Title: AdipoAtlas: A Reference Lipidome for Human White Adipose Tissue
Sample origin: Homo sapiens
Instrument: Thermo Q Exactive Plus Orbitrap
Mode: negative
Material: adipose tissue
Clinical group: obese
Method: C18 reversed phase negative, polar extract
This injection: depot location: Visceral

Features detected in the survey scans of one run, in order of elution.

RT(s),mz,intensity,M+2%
355,510.291,3.6e4,-
357,381.231,2.5e5,-
357,509.288,1.3e5,-
363,271.228,1.3e5,-
363,447.352,3.5e4,-
364,255.233,5.9e4,-
364,299.259,9.4e4,-
366,206.972,7.5e5,-
366,386.197,1.1e5,-
370,573.390,8.5e5,6
371,425.258,1.3e5,-
371,641.377,1.0e5,-
371,572.384,5.4e4,-
373,360.275,6.4e4,-
373,567.349,5.2e4,-
373,709.365,4.7e4,-
373,473.282,2.2e5,-
374,206.972,7.9e5,-
377,485.338,5.4e4,-
378,608.318,3.1e5,7
378,469.284,7.3e4,-
378,530.301,5.9e4,45
378,269.212,5.7e4,-
378,676.305,1.4e5,-
378,744.293,6.1e4,-
378,480.309,4.9e4,-
378,670.288,4.4e4,-
378,598.289,4.3e4,-
380,374.291,8.2e5,-
380,281.248,4.4e4,-
381,172.958,6.6e4,-
381,364.262,1.5e5,35
382,375.294,1.7e5,-
382,134.865,8.0e5,-
382,687.411,9.9e4,-
382,391.225,7.4e4,-
382,513.310,4.2e4,-
384,452.278,5.4e4,-
391,158.978,5.7e5,-
392,839.322,4.1e4,-
393,703.348,5.9e4,-
393,389.198,3.8e4,-
394,321.210,2.6e5,-
395,572.384,2.6e5,-
395,642.381,1.4e5,-
395,563.361,8.0e4,-
395,513.368,5.3e4,-
395,845.339,4.7e4,-
395,699.336,4.3e4,-
396,771.335,5.5e4,-
397,372.275,6.6e4,-
397,134.865,8.4e5,-
397,566.346,6.8e5,5
397,641.377,4.9e5,-
397,709.365,2.0e5,-
397,777.352,1.0e5,-
397,634.333,8.8e4,-
397,631.349,6.0e4,-
397,702.321,4.6e4,-
397,625.352,3.5e4,-
398,221.024,8.8e4,-
399,178.978,9.6e5,-
400,485.337,2.2e5,-
403,478.293,9.4e4,-
404,386.291,3.8e5,-
404,376.262,7.6e4,-
411,206.972,6.8e5,-
411,257.212,3.7e4,-
415,729.422,3.9e4,-
416,271.228,8.7e4,-
418,438.874,3.9e4,-
420,206.972,6.3e5,-
420,301.217,2.0e5,-
424,492.898,5.5e4,-
425,178.978,8.3e5,-
425,387.156,5.3e4,-
426,178.978,8.5e5,-
426,524.335,2.2e5,-
427,134.865,8.3e5,-
427,372.901,1.5e5,-
427,650.868,8.6e4,-
428,226.963,7.4e4,-
428,644.851,7.2e4,-
428,498.847,3.6e4,-
431,436.283,2.0e5,-
432,178.978,8.3e5,-
436,134.866,3.4e5,-
437,277.217,8.1e4,-
437,134.865,9.0e5,-
437,653.406,2.5e5,7
438,178.978,7.8e5,-
442,526.351,6.8e4,-
443,154.919,5.3e4,-
443,216.937,6.0e4,-
443,550.351,3.7e4,-
444,297.243,4.7e4,-
444,134.865,8.9e5,-
445,489.277,3.6e4,-
446,691.398,1.8e5,24
446,718.417,4.0e4,-
446,655.421,7.9e5,11
446,701.427,1.9e5,15
446,712.838,3.8e4,-
449,310.931,7.1e5,-
449,462.299,8.1e4,-
449,339.233,4.9e4,-
449,388.307,4.4e4,-
449,327.921,4.4e4,-
449,718.855,4.0e4,-
450,508.876,1.5e5,-
450,288.936,1.1e5,-
450,134.865,8.8e5,-
450,656.885,4.4e4,-
450,365.236,4.2e4,-
451,560.886,4.1e4,-
451,552.367,3.7e4,-
451,583.256,4.2e4,-
453,440.889,2.1e5,-
453,498.915,4.5e4,-
453,640.839,4.0e4,-
454,304.914,2.4e5,-
454,352.912,5.6e4,-
454,284.924,3.8e4,-
454,134.865,8.9e5,-
454,294.953,2.2e5,-
454,344.280,5.0e4,-
455,576.863,1.2e5,-
455,379.922,5.8e4,-
455,356.924,5.6e4,-
455,598.854,4.8e4,-
455,191.946,1.2e5,-
456,299.259,4.4e4,-
457,164.927,3.0e5,-
457,243.953,4.7e4,-
458,572.851,6.0e4,-
458,578.868,4.8e4,-
460,134.865,8.8e5,-
460,178.978,7.4e5,-
461,468.896,6.4e4,-
461,447.909,3.9e4,-
462,370.886,6.2e4,-
463,361.181,4.8e4,-
464,356.129,8.9e4,-
465,561.121,4.6e4,-
465,389.176,3.8e4,-
466,134.865,8.7e5,-
466,227.201,5.7e4,-
468,248.900,1.1e5,-
473,395.220,8.4e4,-
474,370.296,5.0e4,-
476,463.208,4.9e4,-
477,695.416,9.6e4,-
477,271.228,9.3e4,-
477,404.301,5.0e4,-
479,393.214,5.9e4,-
480,383.259,3.9e4,-
481,158.975,8.7e5,-
481,382.145,1.2e5,-
482,451.162,7.7e4,-
482,519.150,5.6e4,-
482,383.175,5.4e4,-
482,435.185,4.8e4,-
482,587.137,7.6e4,-
482,655.124,5.0e4,-
482,321.204,4.2e4,-
482,649.108,3.7e4,-
483,697.432,2.6e5,12
484,387.197,7.4e4,-
484,253.217,2.2e5,-
485,743.437,6.6e4,-
486,568.362,1.8e5,-
486,733.408,6.7e4,-
486,415.191,6.6e4,-
486,723.112,4.0e4,-
492,416.301,7.0e4,-
493,502.426,5.4e4,-
494,299.259,7.3e4,-
495,417.213,3.7e4,-
495,507.195,4.5e4,-
496,485.200,5.0e4,-
496,465.207,4.3e4,-
496,705.140,3.9e4,-
496,433.190,1.0e5,-
496,439.207,9.5e4,-
496,501.178,8.7e4,-
496,637.153,6.6e4,-
496,437.212,5.2e4,-
497,371.220,1.8e5,-
497,432.160,4.5e4,-
498,569.165,7.5e4,-
500,433.332,3.6e4,-
501,134.866,4.0e5,-
502,178.978,6.7e5,-
502,446.905,4.0e5,-
502,362.941,2.3e5,-
502,504.864,9.6e4,-
502,520.849,4.9e4,-
502,718.855,4.7e4,-
502,566.903,3.6e4,-
503,582.880,1.8e5,-
